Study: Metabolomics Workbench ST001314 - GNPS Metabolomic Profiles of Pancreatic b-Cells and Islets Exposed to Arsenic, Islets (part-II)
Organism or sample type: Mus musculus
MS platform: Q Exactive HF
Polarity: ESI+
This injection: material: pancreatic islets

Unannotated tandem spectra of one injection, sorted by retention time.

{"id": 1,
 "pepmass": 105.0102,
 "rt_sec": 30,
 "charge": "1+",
 "peak_list": [[68.9821,100],[69.9830,8],[86.9926,70],[87.9933,7]]}

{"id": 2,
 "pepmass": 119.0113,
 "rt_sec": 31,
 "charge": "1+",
 "peak_list": [[56.9423,5],[68.9821,100],[69.9828,10],[74.9528,6],[86.9924,55],[87.9937,6],[101.0080,23],[105.0029,15]]}

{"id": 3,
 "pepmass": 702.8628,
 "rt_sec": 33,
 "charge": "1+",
 "peak_list": [[90.9766,46],[158.9640,48],[226.9512,100],[294.9389,7],[362.9262,28],[430.9138,11]]}

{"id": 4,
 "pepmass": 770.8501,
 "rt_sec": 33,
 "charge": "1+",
 "peak_list": [[90.9765,39],[158.9638,46],[226.9509,100],[294.9385,6],[362.9258,29],[430.9129,19]]}

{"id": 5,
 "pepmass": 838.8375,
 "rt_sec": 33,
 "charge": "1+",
 "peak_list": [[90.9765,35],[158.9639,47],[226.9510,100],[294.9383,6],[362.9260,30],[430.9131,32],[498.9007,5]]}

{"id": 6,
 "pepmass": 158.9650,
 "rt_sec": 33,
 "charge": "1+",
 "peak_list": [[90.9765,100],[91.9799,91],[92.9808,15]]}

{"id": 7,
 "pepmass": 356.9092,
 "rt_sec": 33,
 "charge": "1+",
 "peak_list": [[90.9765,100],[220.9343,97],[288.9216,56],[289.0155,5]]}

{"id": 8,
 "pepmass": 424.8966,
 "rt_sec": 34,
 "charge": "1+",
 "peak_list": [[90.9764,99],[158.9643,4],[219.1411,4],[220.9338,100],[226.9504,3],[288.9212,72],[416.8053,3],[416.9240,4]]}

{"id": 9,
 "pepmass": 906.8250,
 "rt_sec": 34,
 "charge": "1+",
 "peak_list": [[90.9765,33],[158.9638,45],[226.9509,100],[294.9383,5],[362.9253,31],[430.9126,33],[498.9001,8],[566.8865,4]]}

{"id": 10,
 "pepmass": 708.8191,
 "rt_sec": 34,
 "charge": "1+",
 "peak_list": [[90.9765,23],[96.9216,56],[106.9504,29],[158.9638,20],[164.9200,21],[174.9378,16],[216.9221,20],[226.9510,36],[232.8981,100],[242.9249,54],[300.8927,36],[322.8862,15],[368.8745,47],[436.8642,26]]}

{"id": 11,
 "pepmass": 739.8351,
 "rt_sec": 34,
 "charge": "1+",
 "peak_list": [[80.9478,45],[90.9766,36],[96.9218,13],[158.9640,27],[206.8938,19],[216.9224,100],[226.9512,46],[232.8964,7],[283.0692,9],[342.8682,17],[352.8968,13],[400.8280,18],[410.8567,24],[420.8874,6]]}

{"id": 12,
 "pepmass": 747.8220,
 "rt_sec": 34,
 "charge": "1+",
 "peak_list": [[80.9478,45],[90.9765,74],[96.9217,100],[98.9188,39],[106.9504,21],[158.9640,54],[216.9225,66],[218.9198,29],[226.9512,62],[232.8967,67],[234.8937,28],[244.8702,28],[283.0692,46],[418.7999,22]]}

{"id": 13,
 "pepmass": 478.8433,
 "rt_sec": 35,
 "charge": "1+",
 "peak_list": [[131.1177,7],[239.1057,100],[240.1083,69],[241.1030,38],[283.0694,10],[299.0417,4]]}

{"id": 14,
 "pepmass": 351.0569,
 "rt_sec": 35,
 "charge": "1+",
 "peak_list": [[164.9311,7],[217.1628,10],[244.8679,7],[257.9525,6],[283.0692,100],[315.0063,37],[333.0168,13]]}

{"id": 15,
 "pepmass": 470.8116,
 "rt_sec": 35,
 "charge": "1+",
 "peak_list": [[164.9298,56],[180.9048,10],[206.0544,6],[261.0873,12],[277.0569,4],[282.9982,5],[283.0687,100],[283.1354,7],[284.0728,14],[318.8054,4],[425.0075,30]]}

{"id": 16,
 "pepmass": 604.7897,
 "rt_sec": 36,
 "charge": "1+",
 "peak_list": [[164.9294,13],[168.9640,4],[261.0868,8],[283.0692,100],[284.0722,32],[285.0655,24],[286.0697,5],[288.8599,15],[306.8682,8],[344.0981,4],[416.2621,5],[544.1551,6],[545.1450,5],[566.9465,14]]}

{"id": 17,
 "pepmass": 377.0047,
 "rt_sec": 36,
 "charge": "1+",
 "peak_list": [[80.9482,3],[164.9299,5],[261.0874,68],[283.0695,100],[284.0722,4],[341.0261,12]]}

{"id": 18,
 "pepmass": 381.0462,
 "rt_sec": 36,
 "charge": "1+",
 "peak_list": [[164.9300,11],[261.0872,40],[283.0693,100],[284.0698,4]]}

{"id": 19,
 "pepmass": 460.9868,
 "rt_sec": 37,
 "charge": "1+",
 "peak_list": [[164.9301,24],[283.0694,100],[284.0727,7],[425.0092,15]]}

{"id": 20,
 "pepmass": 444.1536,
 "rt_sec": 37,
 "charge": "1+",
 "peak_list": [[86.0961,4],[146.9816,32],[158.9957,4],[164.9248,6],[184.0735,18],[206.0549,100],[207.0571,4],[219.0157,4]]}

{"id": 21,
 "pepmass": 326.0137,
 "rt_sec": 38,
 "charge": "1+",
 "peak_list": [[85.0283,10],[86.0320,5],[86.0961,4],[98.9841,17],[104.1074,4],[146.9817,36],[164.9308,4],[167.0343,4],[174.9929,5],[206.0551,100],[228.0357,3],[239.1059,9],[290.0898,4],[326.0157,4]]}

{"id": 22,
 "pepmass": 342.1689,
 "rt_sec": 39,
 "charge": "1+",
 "peak_list": [[80.9480,5],[104.0708,7],[164.9288,100],[186.9113,12],[224.8796,3],[239.1053,37],[246.8676,4],[266.8748,6],[283.0693,50],[284.0726,27],[284.8849,10],[285.0648,9],[288.8591,31],[306.8643,51]]}

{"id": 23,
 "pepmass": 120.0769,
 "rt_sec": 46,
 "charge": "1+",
 "peak_list": [[61.0398,10],[84.9595,100],[102.0910,6],[102.9701,18],[111.0227,4]]}

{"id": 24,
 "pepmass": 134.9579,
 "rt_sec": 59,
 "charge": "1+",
 "peak_list": [[64.3516,4],[84.9595,100]]}

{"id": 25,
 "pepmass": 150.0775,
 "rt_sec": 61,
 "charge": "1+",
 "peak_list": [[56.9424,13],[72.9371,28],[74.9527,15],[88.9683,12],[90.9476,56],[102.9476,7],[104.9633,100],[105.9347,7],[108.9582,11],[118.9425,19],[122.9738,43],[132.9577,11],[136.9530,16],[150.0776,8]]}

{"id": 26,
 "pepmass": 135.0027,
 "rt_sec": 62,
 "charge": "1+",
 "peak_list": [[84.9595,100],[87.0996,11],[102.9699,6]]}

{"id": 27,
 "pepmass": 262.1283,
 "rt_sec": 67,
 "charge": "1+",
 "peak_list": [[72.0808,24],[84.0807,10],[84.9592,7],[97.0286,12],[102.0914,6],[118.0861,23],[127.0393,9],[130.0859,20],[196.0966,7],[198.1125,20],[216.1224,75],[234.1341,14],[244.1174,76],[262.1299,100]]}

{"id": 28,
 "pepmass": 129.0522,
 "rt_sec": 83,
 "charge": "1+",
 "peak_list": [[84.0443,100],[129.0519,12]]}

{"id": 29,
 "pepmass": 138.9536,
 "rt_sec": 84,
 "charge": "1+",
 "peak_list": [[74.0961,4],[84.9596,16],[121.0396,100]]}

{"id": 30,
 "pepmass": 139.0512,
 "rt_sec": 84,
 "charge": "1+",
 "peak_list": [[74.0964,100],[81.0337,3],[90.9030,5],[93.9354,7],[94.9438,4],[96.0781,5],[98.0603,4],[99.0023,6],[112.0755,4],[113.0191,22],[114.0885,18],[116.9661,4],[122.0427,30],[130.9815,12]]}

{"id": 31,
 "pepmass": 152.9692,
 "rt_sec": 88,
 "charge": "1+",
 "peak_list": [[84.9596,100],[97.0077,3],[102.9702,17],[104.9481,3],[106.9636,3],[120.9808,4],[125.0025,3],[134.9961,4]]}

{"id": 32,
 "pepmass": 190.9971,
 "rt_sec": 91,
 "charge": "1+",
 "peak_list": [[56.9650,6],[84.9599,4],[110.9752,4],[128.9865,5],[132.9710,3],[146.9673,3],[146.9960,5],[156.9806,23],[164.9820,4],[165.0084,5],[174.9911,100],[178.9579,4]]}

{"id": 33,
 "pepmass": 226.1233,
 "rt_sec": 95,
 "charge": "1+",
 "peak_list": [[90.9765,16],[134.0901,17],[135.0964,9],[136.0697,12],[161.1023,8],[162.0833,39],[163.0911,14],[179.1113,54],[180.1175,100],[181.9175,6],[199.0078,4],[208.9598,9],[212.9671,15],[226.1223,37]]}

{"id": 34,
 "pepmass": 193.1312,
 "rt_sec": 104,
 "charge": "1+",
 "peak_list": [[84.9597,53],[100.9913,23],[132.9730,40],[135.0439,100],[146.9676,32],[146.9963,24],[150.9796,19],[160.9640,26],[164.9799,46],[165.0099,38],[174.9915,31],[178.9587,42],[183.0175,25],[193.1277,21]]}

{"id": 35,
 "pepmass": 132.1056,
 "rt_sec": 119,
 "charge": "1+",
 "peak_list": [[56.9422,18],[72.9372,10],[74.9528,12],[86.0963,26],[86.9531,7],[87.0999,100],[88.9685,8],[90.9475,16],[102.9474,5],[104.9631,23],[118.9411,10],[122.9741,3]]}

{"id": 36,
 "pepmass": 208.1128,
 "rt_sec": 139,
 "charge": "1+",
 "peak_list": [[84.9598,3],[135.0966,7],[161.1006,6],[162.1074,54],[163.0008,2],[163.1112,3],[178.9480,3],[189.0952,2],[190.9491,4],[190.9912,4],[208.1124,100]]}

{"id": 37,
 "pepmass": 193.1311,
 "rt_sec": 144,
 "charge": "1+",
 "peak_list": [[84.9597,40],[90.9471,20],[100.9907,24],[116.9755,34],[132.9713,58],[135.0440,100],[146.9670,37],[146.9962,29],[147.9671,24],[160.9666,34],[164.9799,56],[165.0080,46],[178.9581,47],[193.1278,25]]}

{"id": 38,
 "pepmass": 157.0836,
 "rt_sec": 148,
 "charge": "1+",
 "peak_list": [[84.9597,77],[88.9525,100],[91.9400,23],[92.9487,22],[102.9699,28],[106.9632,20],[112.9658,31],[114.9710,24],[128.9863,45],[129.9854,26],[138.9536,20],[143.0016,30],[144.0010,21],[157.0807,38]]}

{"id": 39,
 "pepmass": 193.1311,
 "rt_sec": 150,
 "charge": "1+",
 "peak_list": [[84.9595,29],[90.9480,19],[116.9756,31],[132.9715,54],[135.0442,100],[146.9688,24],[146.9972,21],[148.9652,16],[150.9810,21],[160.9661,27],[164.9820,33],[165.0080,34],[178.9603,34],[193.1288,21]]}

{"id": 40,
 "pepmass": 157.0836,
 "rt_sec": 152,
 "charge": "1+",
 "peak_list": [[84.9597,71],[88.9525,100],[91.9402,21],[92.9488,18],[102.9702,23],[106.9632,20],[112.9656,31],[114.9706,30],[128.9865,45],[129.9854,25],[138.9536,19],[143.0016,30],[144.0007,19],[157.0796,24]]}

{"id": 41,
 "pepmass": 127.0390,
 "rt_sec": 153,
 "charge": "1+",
 "peak_list": [[81.0698,4],[82.0648,5],[95.0082,6],[97.0075,4],[99.0033,25],[109.0286,6],[111.0232,5],[113.0186,100],[127.0353,60]]}

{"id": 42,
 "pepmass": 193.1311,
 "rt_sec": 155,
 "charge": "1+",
 "peak_list": [[58.0650,15],[84.9593,24],[116.9760,28],[132.9714,52],[135.0438,100],[146.9675,22],[147.9656,15],[150.9814,21],[160.9660,27],[164.9789,35],[165.0070,24],[178.9562,27],[178.9731,25],[193.1282,18]]}

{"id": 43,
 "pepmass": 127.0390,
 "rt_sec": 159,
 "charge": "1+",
 "peak_list": [[57.0445,3],[80.9916,4],[81.0693,5],[82.0649,3],[95.0074,5],[97.0063,4],[99.0030,22],[109.0267,5],[111.0217,6],[113.0187,100],[127.0352,58]]}

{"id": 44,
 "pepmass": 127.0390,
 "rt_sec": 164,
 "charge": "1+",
 "peak_list": [[80.9926,4],[82.0642,5],[84.0436,6],[95.0078,5],[99.0032,21],[100.0741,3],[109.0270,4],[111.0220,5],[113.0189,100],[127.0350,57]]}

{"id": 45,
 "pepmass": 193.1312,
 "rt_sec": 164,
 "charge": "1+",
 "peak_list": [[58.0651,15],[84.9595,20],[116.9753,30],[132.9714,42],[135.0441,100],[146.9678,16],[147.9654,15],[150.9813,18],[160.9666,26],[164.9807,26],[165.0055,20],[178.9611,28],[178.9731,31],[193.1308,18]]}

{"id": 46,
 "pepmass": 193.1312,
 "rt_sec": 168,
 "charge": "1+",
 "peak_list": [[58.0654,11],[84.9597,15],[116.9760,20],[132.9717,38],[135.0438,100],[146.9674,12],[147.9668,16],[150.9812,14],[160.9654,21],[164.9795,20],[165.0078,16],[165.9769,11],[178.9733,21],[193.1294,14]]}

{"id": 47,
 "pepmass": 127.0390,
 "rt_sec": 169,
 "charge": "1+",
 "peak_list": [[82.0650,3],[95.0075,3],[97.0070,4],[99.0030,20],[109.0277,4],[111.0219,5],[113.0189,100],[127.0351,54]]}

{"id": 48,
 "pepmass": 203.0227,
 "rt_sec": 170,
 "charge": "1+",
 "peak_list": [[56.9651,3],[84.9595,3],[86.0963,12],[152.9859,6],[170.9951,36],[171.0634,3],[173.0029,4],[174.9844,6],[185.0030,8],[189.0044,100],[190.0083,3]]}

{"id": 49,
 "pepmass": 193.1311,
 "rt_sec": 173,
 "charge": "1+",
 "peak_list": [[58.0654,15],[84.9598,16],[116.9759,23],[132.9719,42],[135.0442,100],[146.9671,15],[147.9645,17],[150.9824,15],[160.9656,28],[164.9798,25],[165.0081,15],[178.9601,19],[178.9730,19],[193.1307,18]]}

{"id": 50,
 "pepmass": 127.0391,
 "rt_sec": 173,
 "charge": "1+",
 "peak_list": [[82.0650,4],[95.0089,6],[97.0079,4],[99.0030,21],[109.0286,5],[111.0230,4],[113.0188,100]]}

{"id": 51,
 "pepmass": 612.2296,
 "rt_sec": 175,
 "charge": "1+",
 "peak_list": [[68.0209,4],[252.0653,4],[269.0920,12],[284.0900,10],[302.1011,9],[355.1287,12],[368.1622,3],[438.1655,12],[466.1608,12],[484.1728,10],[568.2360,8],[594.2227,5],[595.2086,5],[612.2301,100]]}

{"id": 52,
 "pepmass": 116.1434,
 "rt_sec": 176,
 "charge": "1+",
 "peak_list": [[71.9519,3],[74.0964,4],[84.9596,100],[88.0758,3],[102.9702,17],[116.1434,13]]}

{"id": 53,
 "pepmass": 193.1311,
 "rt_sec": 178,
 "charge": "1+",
 "peak_list": [[58.0655,17],[84.9595,24],[90.9478,17],[116.9760,39],[132.9684,59],[135.0438,100],[146.9676,21],[147.9653,23],[150.9818,24],[160.9650,32],[164.9794,27],[165.0077,17],[178.9724,43],[193.1299,21]]}

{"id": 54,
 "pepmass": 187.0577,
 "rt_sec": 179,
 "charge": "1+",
 "peak_list": [[80.9450,23],[98.9555,8],[116.9661,38],[130.9817,14],[131.9533,16],[144.9611,11],[144.9978,33],[146.9767,6],[154.9837,13],[159.0130,4],[159.9845,19],[172.9921,100],[173.9939,6],[187.0570,41]]}

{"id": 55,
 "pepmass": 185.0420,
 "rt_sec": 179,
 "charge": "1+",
 "peak_list": [[78.9495,18],[84.9598,49],[88.9524,52],[91.9402,17],[104.9481,61],[106.9634,92],[114.9707,33],[115.9705,20],[128.9861,15],[143.0011,29],[152.9673,71],[157.9892,18],[170.9978,100],[171.9961,53]]}

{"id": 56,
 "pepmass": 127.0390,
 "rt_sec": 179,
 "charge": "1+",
 "peak_list": [[95.0075,6],[99.0032,22],[109.0274,3],[111.0225,6],[113.0188,100]]}

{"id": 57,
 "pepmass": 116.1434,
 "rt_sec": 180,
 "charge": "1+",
 "peak_list": [[71.9520,3],[74.0963,3],[84.9596,100],[102.9701,18],[116.1432,14]]}

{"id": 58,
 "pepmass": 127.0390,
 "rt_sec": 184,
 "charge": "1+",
 "peak_list": [[80.9925,4],[95.0077,5],[97.0071,4],[99.0032,20],[109.0275,4],[111.0226,7],[113.0189,100]]}

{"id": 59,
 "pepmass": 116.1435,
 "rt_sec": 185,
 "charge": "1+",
 "peak_list": [[71.9518,4],[74.0963,4],[84.9597,100],[102.9702,17],[116.1433,15]]}

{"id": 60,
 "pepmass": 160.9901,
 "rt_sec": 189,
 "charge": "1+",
 "peak_list": [[80.9449,12],[84.9591,13],[92.9499,17],[96.9376,25],[98.9590,16],[114.9481,18],[116.9657,25],[118.9636,17],[130.9816,15],[132.9568,27],[132.9798,29],[146.9736,14],[146.9947,100],[159.0142,85]]}

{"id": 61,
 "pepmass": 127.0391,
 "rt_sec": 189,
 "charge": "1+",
 "peak_list": [[95.0075,6],[97.0062,4],[99.0033,20],[109.0270,3],[111.0237,7],[113.0189,100]]}

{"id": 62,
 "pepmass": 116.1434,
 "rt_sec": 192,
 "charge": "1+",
 "peak_list": [[71.9519,3],[74.0963,3],[84.9595,100],[102.9700,17],[116.1431,13]]}

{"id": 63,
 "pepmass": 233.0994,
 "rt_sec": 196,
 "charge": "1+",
 "peak_list": [[84.9596,7],[129.0520,6],[136.9319,5],[154.9419,6],[158.9287,5],[172.9501,11],[176.9368,4],[192.9649,6],[204.9314,5],[205.0044,6],[217.8698,5],[218.9452,19],[219.0236,10],[233.1003,100]]}

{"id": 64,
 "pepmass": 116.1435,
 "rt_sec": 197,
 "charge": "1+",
 "peak_list": [[71.9519,3],[74.0964,3],[84.9596,100],[102.9702,17],[116.1434,11]]}

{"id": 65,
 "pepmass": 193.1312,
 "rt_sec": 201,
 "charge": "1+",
 "peak_list": [[72.9367,28],[84.9592,34],[90.9475,35],[116.9775,49],[132.9585,48],[132.9696,72],[135.0439,100],[146.9679,31],[147.9649,45],[150.9761,36],[160.9661,51],[164.9798,46],[165.9756,25],[178.9685,68]]}

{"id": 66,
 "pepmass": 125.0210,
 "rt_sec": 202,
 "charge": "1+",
 "peak_list": [[78.9969,5],[88.9522,41],[92.9005,4],[93.0132,10],[97.0074,19],[97.0645,5],[106.9632,6],[111.0234,100]]}

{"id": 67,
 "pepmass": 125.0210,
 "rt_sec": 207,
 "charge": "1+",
 "peak_list": [[78.9975,4],[79.0541,5],[88.9523,35],[92.9488,4],[93.0123,12],[97.0079,16],[97.0764,4],[106.9628,6],[111.0230,100]]}

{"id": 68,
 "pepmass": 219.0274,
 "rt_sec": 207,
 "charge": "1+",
 "peak_list": [[84.9596,8],[154.9397,9],[156.9917,5],[172.9486,16],[173.0130,4],[175.0013,18],[186.9656,4],[186.9990,17],[190.9560,7],[190.9959,21],[203.1432,6],[205.0111,100],[206.9807,8],[219.0248,12]]}

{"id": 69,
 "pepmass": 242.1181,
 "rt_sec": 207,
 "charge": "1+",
 "peak_list": [[141.1068,20],[151.0918,11],[179.0866,13],[183.9118,100],[196.9193,16],[197.0974,16],[201.9223,66],[203.9376,17],[207.0800,9],[214.9300,16],[219.9321,25],[225.0890,12],[227.9378,52],[229.9174,15]]}

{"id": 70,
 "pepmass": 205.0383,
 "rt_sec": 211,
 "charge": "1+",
 "peak_list": [[84.9598,7],[133.0172,9],[145.9664,9],[163.0023,8],[163.9766,10],[172.9485,7],[172.9844,12],[175.0016,6],[176.9806,8],[177.0425,18],[177.9565,20],[186.9976,5],[190.9959,100],[191.9702,15]]}

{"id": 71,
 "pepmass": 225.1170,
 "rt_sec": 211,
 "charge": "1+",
 "peak_list": [[84.9599,5],[134.0904,10],[136.0703,5],[161.0763,4],[161.1019,8],[162.0845,28],[179.1115,100],[179.1482,5],[180.1170,6],[194.9607,5],[208.0935,5],[210.9513,7],[225.1163,43]]}

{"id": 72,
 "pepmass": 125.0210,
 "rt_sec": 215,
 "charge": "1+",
 "peak_list": [[78.9975,5],[88.9520,32],[92.9004,5],[92.9490,4],[93.0126,15],[97.0074,18],[97.0639,7],[106.9617,4],[111.0230,100]]}

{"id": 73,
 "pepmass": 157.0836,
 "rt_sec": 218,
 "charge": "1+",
 "peak_list": [[84.9597,23],[88.9525,100],[92.9005,8],[92.9495,14],[106.9632,18],[112.9658,13],[114.9705,12],[115.9701,7],[128.9863,20],[129.9852,13],[142.9368,10],[143.0016,14],[144.0009,10],[157.0820,90]]}

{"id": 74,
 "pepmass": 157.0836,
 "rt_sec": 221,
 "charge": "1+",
 "peak_list": [[84.9595,21],[88.9525,100],[92.9001,10],[92.9495,13],[102.9697,7],[106.9633,19],[112.9659,13],[114.9715,10],[124.9738,7],[128.9865,21],[129.9857,10],[142.9383,9],[143.0002,13],[144.0015,8]]}

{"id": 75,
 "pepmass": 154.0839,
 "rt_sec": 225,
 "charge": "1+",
 "peak_list": [[71.9518,7],[84.9597,36],[85.9631,26],[86.9541,8],[90.9031,11],[90.9476,13],[99.0032,13],[102.9700,6],[104.9628,6],[108.9584,7],[113.0188,100],[123.0027,8],[140.9404,11],[141.0133,58]]}

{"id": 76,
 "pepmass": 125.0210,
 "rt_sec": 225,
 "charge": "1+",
 "peak_list": [[78.9964,4],[79.0541,4],[88.9523,29],[93.0126,11],[97.0072,17],[97.0639,5],[97.0763,5],[100.8612,3],[106.9627,6],[111.0231,100]]}

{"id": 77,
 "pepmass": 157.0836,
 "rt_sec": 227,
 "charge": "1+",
 "peak_list": [[84.9596,19],[88.9525,100],[92.9003,10],[92.9496,15],[102.9698,7],[106.9633,18],[112.9657,11],[114.9709,12],[115.9695,6],[128.9866,17],[129.9856,10],[142.9380,9],[143.0015,13],[144.0009,9]]}

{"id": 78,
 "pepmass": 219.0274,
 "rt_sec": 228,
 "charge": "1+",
 "peak_list": [[84.9596,6],[154.9396,7],[156.9909,4],[172.9536,14],[172.9846,4],[173.0142,4],[175.0012,15],[186.9974,14],[190.9562,5],[190.9963,17],[201.0108,4],[203.1425,5],[205.0112,100],[206.9814,5]]}

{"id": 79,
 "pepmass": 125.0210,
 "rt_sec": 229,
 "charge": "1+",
 "peak_list": [[78.9969,7],[79.0539,4],[84.0807,3],[88.9525,27],[92.9486,5],[93.0130,9],[97.0071,21],[97.0278,3],[98.0586,4],[106.9634,7],[111.0232,100]]}

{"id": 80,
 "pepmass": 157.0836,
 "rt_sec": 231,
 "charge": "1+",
 "peak_list": [[84.9598,17],[88.9524,100],[92.9005,8],[92.9499,15],[102.9703,6],[106.9631,19],[112.9652,11],[114.9703,9],[115.9700,6],[128.9863,17],[129.9860,12],[142.9378,11],[143.0004,14],[144.0012,9]]}

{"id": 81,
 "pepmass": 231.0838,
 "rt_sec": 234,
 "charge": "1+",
 "peak_list": [[84.9594,7],[170.9147,4],[183.9120,18],[184.9688,5],[188.9251,9],[198.9863,16],[199.9421,5],[201.9236,10],[203.0220,8],[213.9586,4],[216.9180,4],[217.0298,6],[217.9535,14],[231.0836,100]]}

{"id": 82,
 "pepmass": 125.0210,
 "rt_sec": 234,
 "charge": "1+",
 "peak_list": [[74.9311,3],[78.9967,5],[88.9525,24],[92.9498,3],[93.0123,13],[97.0076,16],[97.0637,5],[106.9616,4],[111.0231,100]]}

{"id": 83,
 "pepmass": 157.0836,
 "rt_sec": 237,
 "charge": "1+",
 "peak_list": [[84.9594,16],[88.9525,100],[92.9004,11],[92.9495,18],[102.9702,6],[106.9629,17],[112.9659,10],[114.9708,10],[124.9273,6],[128.9866,18],[129.9860,9],[142.9385,9],[143.0016,15],[144.0003,9]]}

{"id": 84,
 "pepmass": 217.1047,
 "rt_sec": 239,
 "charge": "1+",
 "peak_list": [[80.9470,2],[84.9593,4],[173.0053,4],[183.9126,3],[185.0075,16],[188.9245,3],[189.0032,7],[199.0226,5],[199.9424,2],[201.9234,2],[202.9646,3],[203.0173,37],[204.0191,2],[217.1044,100]]}

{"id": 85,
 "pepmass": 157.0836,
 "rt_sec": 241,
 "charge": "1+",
 "peak_list": [[84.9599,18],[88.9525,100],[92.8999,10],[92.9495,20],[106.9632,21],[112.9659,11],[114.9707,11],[115.9694,8],[124.9742,7],[128.9864,17],[129.9859,10],[142.9375,8],[143.0003,12],[144.0011,10]]}

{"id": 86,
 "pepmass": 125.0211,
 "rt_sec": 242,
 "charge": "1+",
 "peak_list": [[78.9967,4],[79.1030,3],[88.9526,24],[93.0122,9],[97.0073,21],[97.0280,4],[97.0641,5],[106.9625,6],[111.0232,100]]}

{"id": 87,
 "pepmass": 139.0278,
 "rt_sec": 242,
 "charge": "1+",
 "peak_list": [[74.0963,59],[84.9596,100],[88.9524,35],[93.0689,3],[96.0779,5],[102.9701,19],[106.9630,7],[111.0223,10],[114.0888,13],[120.9811,6]]}

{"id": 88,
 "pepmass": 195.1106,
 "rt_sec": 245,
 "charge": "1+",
 "peak_list": [[71.9293,8],[72.9370,7],[84.9596,100],[89.9398,10],[90.9475,9],[102.9701,13],[105.9346,44],[107.9501,7],[123.9452,18],[148.9757,13],[149.9608,60],[163.0029,8],[163.9763,8],[167.9713,28]]}

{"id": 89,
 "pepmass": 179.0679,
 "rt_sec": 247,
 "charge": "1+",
 "peak_list": [[72.9373,23],[74.9529,19],[84.9598,35],[90.9478,44],[104.9632,59],[118.9428,39],[119.0177,24],[122.9742,28],[132.9595,38],[136.9524,39],[147.9662,19],[150.9676,42],[159.0124,21],[179.0650,100]]}

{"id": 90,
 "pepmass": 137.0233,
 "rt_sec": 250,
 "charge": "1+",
 "peak_list": [[74.0964,82],[84.9596,100],[88.9526,38],[96.0789,5],[102.9703,21],[106.9634,10],[111.0236,12],[112.9654,4],[114.0889,14],[120.9819,7]]}

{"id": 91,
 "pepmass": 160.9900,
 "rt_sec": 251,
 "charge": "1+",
 "peak_list": [[80.9446,15],[92.9501,16],[96.9376,35],[114.9481,26],[115.0143,33],[116.9658,28],[118.9649,17],[129.0309,30],[130.9815,17],[132.9572,34],[132.9798,23],[146.9731,22],[146.9939,95],[159.0132,100]]}
